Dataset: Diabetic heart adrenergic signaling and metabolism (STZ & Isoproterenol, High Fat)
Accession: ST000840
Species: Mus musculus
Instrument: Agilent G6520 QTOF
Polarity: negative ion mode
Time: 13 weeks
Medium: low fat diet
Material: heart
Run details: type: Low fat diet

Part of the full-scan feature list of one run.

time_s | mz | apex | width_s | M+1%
980 | 140.009 | 7.4e3 | 13 | 15
1085 | 208.930 | 6.0e3 | 136 | -
1091 | 286.906 | 8.4e3 | 132 | -
1096 | 233.919 | 4.2e3 | 126 | -
1097 | 425.072 | 6.9e3 | 14 | 19
1109 | 288.903 | 4.2e3 | 136 | -
1110 | 318.070 | 1.9e4 | 19 | 19
1113 | 232.919 | 2.4e4 | 136 | -
1118 | 124.004 | 1.8e4 | 9 | 4
1119 | 224.018 | 5.3e4 | 9 | 9
1121 | 265.069 | 8.4e3 | 9 | 17
1121 | 251.054 | 7.2e3 | 9 | 14
1126 | 188.052 | 4.0e3 | 8 | -
1128 | 613.128 | 5.6e3 | 10 | 30
1132 | 174.037 | 5.5e4 | 8 | -
1132 | 130.048 | 1.1e4 | 8 | -
1135 | 606.062 | 2.6e4 | 9 | 21
1139 | 399.091 | 5.6e4 | 9 | 16
1140 | 147.026 | 2.2e4 | 7 | 6
1140 | 129.017 | 8.8e3 | 7 | -
1143 | 187.092 | 8.1e3 | 9 | 13
1145 | 187.093 | 9.0e3 | 12 | 12
1147 | 135.026 | 1.3e4 | 11 | 8
1147 | 565.037 | 4.5e3 | 12 | 21
1148 | 133.011 | 1.8e5 | 14 | 5
1148 | 115.001 | 6.4e4 | 14 | 5
1148 | 275.016 | 4.6e4 | 9 | 11
1148 | 71.013 | 1.6e4 | 14 | 5
1148 | 314.959 | 9.1e3 | 17 | 19
1148 | 279.030 | 7.6e3 | 7 | -
1148 | 308.986 | 5.0e3 | 9 | -
1149 | 137.024 | 1.6e4 | 15 | -
1149 | 274.020 | 1.2e4 | 9 | -
1149 | 119.027 | 8.3e3 | 12 | -
1150 | 236.983 | 1.3e4 | 18 | 15
1160 | 560.070 | 2.5e4 | 10 | 21
1166 | 96.968 | 2.0e4 | 10 | -
1166 | 243.023 | 6.3e3 | 9 | 9
1166 | 270.962 | 6.1e3 | 9 | -
1167 | 229.007 | 7.4e4 | 10 | 7
1167 | 459.022 | 1.2e4 | 6 | 11
1167 | 138.976 | 1.1e4 | 10 | 3
1167 | 384.959 | 1.0e4 | 9 | 18
1167 | 306.984 | 4.6e3 | 9 | -
1169 | 401.018 | 5.3e3 | 8 | -
1169 | 300.043 | 4.2e3 | 9 | -
1171 | 171.002 | 3.7e4 | 9 | 5
1171 | 326.955 | 6.3e3 | 9 | 15
1174 | 784.135 | 2.8e4 | 14 | 35
1174 | 265.037 | 1.5e4 | 10 | -
1175 | 289.028 | 7.0e3 | 12 | 11
1177 | 259.017 | 8.4e3 | 22 | 9
1177 | 210.997 | 4.4e3 | 10 | -
1179 | 286.907 | 6.2e3 | 27 | 20
1183 | 382.093 | 4.0e4 | 8 | 18
1183 | 357.082 | 2.7e4 | 28 | 17
1184 | 309.096 | 8.6e3 | 10 | 16
1186 | 252.909 | 5.0e3 | 6 | -
1186 | 118.940 | 4.8e3 | 8 | -
1187 | 322.038 | 4.9e3 | 9 | -
1188 | 709.099 | 5.2e3 | 8 | 32
1190 | 304.055 | 7.2e3 | 9 | -
1191 | 611.134 | 1.4e5 | 12 | 25
1191 | 323.023 | 3.8e4 | 10 | 12
1191 | 306.069 | 1.0e4 | 18 | -
1192 | 633.115 | 1.7e4 | 12 | 30
1192 | 305.063 | 1.1e4 | 11 | 29
1193 | 649.087 | 6.2e3 | 12 | 28
1195 | 288.941 | 8.5e3 | 8 | 17
1201 | 232.920 | 2.4e4 | 14 | -
1202 | 286.906 | 8.3e3 | 15 | -
1202 | 208.930 | 5.2e3 | 16 | -
1203 | 172.954 | 1.0e4 | 67 | -
1209 | 230.992 | 6.5e3 | 8 | 11
1211 | 134.044 | 6.5e3 | 14 | -
1211 | 210.997 | 4.3e3 | 14 | -
1212 | 368.031 | 1.7e4 | 12 | 14
1212 | 404.006 | 8.1e3 | 12 | 20
1213 | 361.068 | 2.4e4 | 13 | -
1213 | 502.001 | 1.7e4 | 10 | 25
1213 | 715.086 | 8.9e3 | 10 | 27
1213 | 384.003 | 6.7e3 | 11 | -
1214 | 346.050 | 4.7e5 | 13 | 12
1214 | 693.106 | 4.6e4 | 10 | 27
1214 | 424.025 | 1.7e4 | 11 | 22
1214 | 406.010 | 8.8e3 | 12 | 18
1214 | 579.980 | 5.5e3 | 10 | 31
1214 | 708.125 | 5.4e3 | 10 | 15
1214 | 561.966 | 4.1e3 | 11 | 31
1216 | 558.053 | 1.9e4 | 59 | 20
1217 | 466.005 | 1.1e4 | 7 | 14
1217 | 503.991 | 6.9e3 | 6 | 24
1218 | 444.024 | 3.7e4 | 6 | 15
1219 | 563.976 | 4.5e3 | 9 | 20
1220 | 112.935 | 3.1e4 | 9 | 2
1222 | 121.027 | 5.0e3 | 9 | -
1224 | 216.923 | 1.4e4 | 30 | -
1225 | 176.932 | 9.8e3 | 29 | -
1225 | 194.940 | 4.5e3 | 22 | -
1228 | 236.898 | 1.6e4 | 34 | -
1228 | 334.872 | 5.8e3 | 24 | -
1229 | 174.943 | 1.3e4 | 48 | -
1229 | 198.914 | 7.7e3 | 32 | -
1233 | 254.908 | 9.2e3 | 36 | -
1236 | 314.880 | 9.9e3 | 36 | -
1238 | 78.957 | 4.2e3 | 50 | -
1239 | 296.865 | 7.9e3 | 34 | -
1243 | 374.840 | 5.2e3 | 34 | 14
1253 | 252.918 | 6.1e3 | 38 | -
1254 | 234.908 | 1.7e4 | 38 | 11
1255 | 294.875 | 7.2e3 | 31 | 15
1256 | 312.884 | 1.0e4 | 31 | -
1267 | 306.070 | 5.0e3 | 40 | -
1270 | 234.915 | 4.6e3 | 23 | -
1282 | 232.919 | 2.5e4 | 28 | -
1284 | 286.905 | 9.1e3 | 25 | -
1286 | 208.929 | 4.9e3 | 31 | -
1286 | 292.885 | 4.0e3 | 30 | -
1287 | 233.919 | 4.1e3 | 28 | -
1287 | 288.905 | 4.0e3 | 27 | -
1293 | 362.043 | 5.6e4 | 9 | 13
1293 | 384.025 | 4.7e3 | 8 | -
1293 | 350.853 | 4.0e3 | 10 | 33
1295 | 710.082 | 8.2e3 | 8 | 28
1299 | 445.002 | 5.1e3 | 27 | 17
1302 | 369.014 | 3.7e4 | 30 | 14
1302 | 425.008 | 2.2e4 | 21 | -
1302 | 580.959 | 5.7e3 | 18 | 35
1302 | 210.996 | 5.5e3 | 25 | -
1303 | 695.072 | 7.8e4 | 21 | 25
1303 | 502.984 | 2.0e4 | 17 | 24
1303 | 717.053 | 1.7e4 | 22 | 27
1303 | 384.986 | 1.1e4 | 29 | -
1303 | 135.028 | 7.5e3 | 27 | -
1303 | 1043.112 | 6.0e3 | 18 | 44
1304 | 347.033 | 5.9e5 | 27 | 12
1304 | 733.026 | 5.3e3 | 23 | -
1305 | 406.994 | 1.2e4 | 23 | 19
1305 | 404.990 | 6.4e3 | 29 | 16
1306 | 562.949 | 5.2e3 | 18 | -
1306 | 426.010 | 4.5e3 | 23 | -
1312 | 446.957 | 1.9e4 | 12 | 26
1313 | 176.891 | 1.1e4 | 13 | -
1313 | 136.889 | 6.3e3 | 8 | -
1314 | 194.901 | 5.4e4 | 13 | -
1314 | 272.877 | 2.8e4 | 14 | 24
1314 | 134.891 | 1.5e4 | 10 | -
1314 | 350.853 | 6.4e3 | 16 | 32
1315 | 195.901 | 9.5e3 | 12 | -
1315 | 116.926 | 8.3e3 | 14 | -
1315 | 196.900 | 4.5e3 | 15 | 15
1325 | 271.051 | 4.9e4 | 8 | 12
1325 | 336.011 | 5.0e3 | 10 | -
1325 | 155.042 | 4.0e3 | 8 | -
1326 | 289.061 | 5.8e4 | 8 | 11
1329 | 298.063 | 1.3e5 | 8 | 11
1329 | 662.143 | 1.9e4 | 9 | 28
1329 | 358.028 | 9.2e3 | 8 | 20
1329 | 330.568 | 5.7e3 | 10 | 37
1329 | 436.005 | 5.4e3 | 8 | 23
1329 | 320.045 | 5.3e3 | 9 | -
1340 | 665.054 | 4.3e3 | 9 | 28
1345 | 205.031 | 8.2e3 | 9 | -
1352 | 191.015 | 4.7e4 | 11 | 7
1352 | 197.035 | 4.2e4 | 10 | 1
1352 | 378.983 | 1.5e4 | 11 | -
1352 | 294.987 | 1.0e4 | 10 | 14
1352 | 116.023 | 1.0e4 | 10 | -
1352 | 301.007 | 8.5e3 | 10 | -
1353 | 372.964 | 1.6e4 | 11 | 19
1353 | 111.006 | 9.8e3 | 11 | -
1353 | 371.967 | 4.1e3 | 13 | -
1419 | 233.919 | 4.3e3 | 271 | -
1455 | 426.013 | 5.5e4 | 11 | 15
1456 | 447.994 | 6.8e3 | 12 | 18
1497 | 308.500 | 1.2e4 | 14 | 16
1497 | 134.043 | 4.8e3 | 14 | -
1498 | 462.056 | 8.3e4 | 12 | 19
1498 | 230.524 | 2.9e4 | 13 | 18
1498 | 292.885 | 6.4e3 | 128 | -
1498 | 208.530 | 5.4e3 | 13 | -
1498 | 522.020 | 4.2e3 | 12 | 31
1499 | 484.037 | 1.1e4 | 12 | 21
1499 | 260.507 | 6.5e3 | 12 | 27
1501 | 309.000 | 4.1e3 | 15 | 49
1551 | 336.891 | 6.2e3 | 245 | -
1562 | 172.953 | 1.6e4 | 321 | -
1568 | 258.915 | 8.1e3 | 348 | -
1571 | 154.943 | 1.2e4 | 317 | -
1592 | 426.014 | 2.0e4 | 12 | 16
1592 | 505.978 | 1.1e4 | 32 | -
1596 | 208.929 | 5.6e3 | 136 | -
1599 | 286.905 | 8.6e3 | 126 | 19
1602 | 232.919 | 2.4e4 | 301 | -
1610 | 59.013 | 1.1e4 | 10 | -
1610 | 325.026 | 9.3e3 | 13 | 18
1610 | 289.051 | 7.6e3 | 12 | 26
1610 | 635.309 | 4.1e3 | 11 | -
1610 | 211.074 | 3.3e4 | 11 | 18
1610 | 93.033 | 2.6e4 | 10 | 7
1610 | 271.095 | 1.0e4 | 11 | 19
1612 | 565.261 | 5.7e3 | 15 | 30
1617 | 248.967 | 5.9e3 | 33 | -
1618 | 637.316 | 2.2e4 | 10 | 34
1620 | 567.275 | 4.6e3 | 10 | 35
1621 | 285.092 | 1.4e4 | 11 | 21
1621 | 591.278 | 6.3e3 | 18 | 36
1625 | 593.290 | 1.3e4 | 11 | 30
1625 | 617.292 | 5.8e3 | 12 | 39
1626 | 643.306 | 8.7e3 | 12 | 37
1630 | 265.142 | 1.0e4 | 7 | 15
1631 | 619.305 | 1.8e4 | 22 | 38
1631 | 521.097 | 5.2e3 | 19 | -
1634 | 465.118 | 1.2e4 | 14 | -
1634 | 519.099 | 9.5e3 | 23 | 42
1634 | 227.196 | 4.0e3 | 10 | -
1636 | 421.217 | 1.2e4 | 8 | 24
1636 | 311.161 | 4.0e3 | 10 | 28
1637 | 293.173 | 5.0e3 | 8 | 21
1637 | 466.120 | 4.3e3 | 16 | 49
1639 | 595.305 | 4.2e3 | 12 | 29
1640 | 325.177 | 5.1e3 | 9 | 25
1643 | 405.147 | 7.0e4 | 15 | 30
1644 | 441.123 | 7.9e4 | 14 | 32
1644 | 621.321 | 4.5e4 | 15 | 34
1644 | 255.227 | 2.4e4 | 12 | 18
1644 | 543.089 | 4.4e3 | 20 | 45
1645 | 281.242 | 1.1e4 | 29 | 22
1660 | 283.258 | 1.2e4 | 15 | 21
1664 | 885.530 | 1.7e4 | 55 | -
1666 | 515.141 | 6.6e3 | 17 | 46
1668 | 835.514 | 3.5e4 | 67 | -
1670 | 886.533 | 8.7e3 | 56 | -
1671 | 713.172 | 4.5e3 | 21 | 59
1674 | 834.511 | 6.7e4 | 67 | -
1676 | 861.531 | 4.5e4 | 66 | 50
1681 | 836.518 | 1.2e4 | 83 | -
1683 | 923.486 | 4.5e3 | 23 | 52
1701 | 635.195 | 4.8e4 | 26 | 48
1702 | 599.219 | 1.6e4 | 23 | 48
1716 | 331.260 | 5.3e3 | 77 | -
1717 | 864.554 | 4.9e3 | 217 | -
1722 | 695.160 | 5.8e3 | 38 | 58
1734 | 889.552 | 7.5e3 | 81 | -
1737 | 887.547 | 4.2e4 | 94 | -
1737 | 1185.710 | 5.6e3 | 170 | 75
1741 | 888.550 | 2.3e4 | 88 | -
1748 | 810.512 | 1.9e4 | 70 | -
1749 | 892.588 | 7.7e3 | 195 | -
1752 | 811.515 | 9.9e3 | 67 | -
1753 | 894.570 | 1.7e4 | 189 | -
1754 | 868.565 | 8.8e3 | 345 | -
1760 | 895.572 | 9.5e3 | 182 | -
1762 | 893.591 | 4.5e3 | 189 | -
1768 | 762.492 | 5.5e4 | 159 | 49
1781 | 829.269 | 7.1e3 | 51 | 66
1786 | 899.548 | 4.2e3 | 90 | -
1787 | 869.569 | 4.8e3 | 346 | -
1788 | 790.515 | 7.7e3 | 169 | -
1788 | 793.293 | 5.9e3 | 41 | -
1794 | 788.507 | 5.0e4 | 158 | 50
1795 | 786.512 | 5.6e3 | 61 | -
1845 | 836.527 | 1.3e4 | 65 | -
1852 | 812.527 | 5.2e3 | 65 | -
1853 | 837.530 | 6.9e3 | 66 | -
1867 | 795.537 | 6.6e3 | 165 | -
1887 | 821.556 | 8.6e3 | 230 | -
1891 | 699.482 | 5.2e3 | 189 | -
1904 | 794.535 | 1.3e4 | 171 | -
1905 | 739.494 | 5.4e3 | 89 | -
1907 | 820.553 | 1.9e4 | 235 | -
1908 | 819.576 | 4.8e3 | 176 | -
1911 | 738.491 | 1.0e4 | 91 | -
1919 | 796.532 | 5.0e3 | 167 | -
1921 | 818.573 | 9.0e3 | 172 | -
1932 | 746.497 | 7.4e4 | 88 | 49
1932 | 764.507 | 2.2e4 | 84 | -
1935 | 765.511 | 1.1e4 | 87 | 31
1949 | 773.516 | 2.1e4 | 68 | -
1955 | 772.513 | 4.0e4 | 68 | -
1960 | 774.520 | 6.7e3 | 75 | -
1962 | 714.494 | 8.1e3 | 54 | -
1972 | 871.571 | 7.1e3 | 178 | -
1972 | 776.511 | 5.1e3 | 56 | -
1974 | 740.509 | 9.9e3 | 57 | -
1981 | 741.512 | 4.7e3 | 57 | -
1982 | 870.569 | 1.5e4 | 185 | -
1996 | 723.498 | 6.4e3 | 76 | -
2000 | 844.568 | 1.2e4 | 175 | -
2005 | 722.497 | 1.3e4 | 70 | -
2007 | 845.573 | 6.2e3 | 162 | -
2010 | 748.509 | 1.3e4 | 184 | 56
2019 | 822.549 | 5.4e3 | 192 | 47
2021 | 846.568 | 1.8e4 | 98 | -
2026 | 725.498 | 4.6e3 | 92 | -
2029 | 847.572 | 9.3e3 | 94 | 35
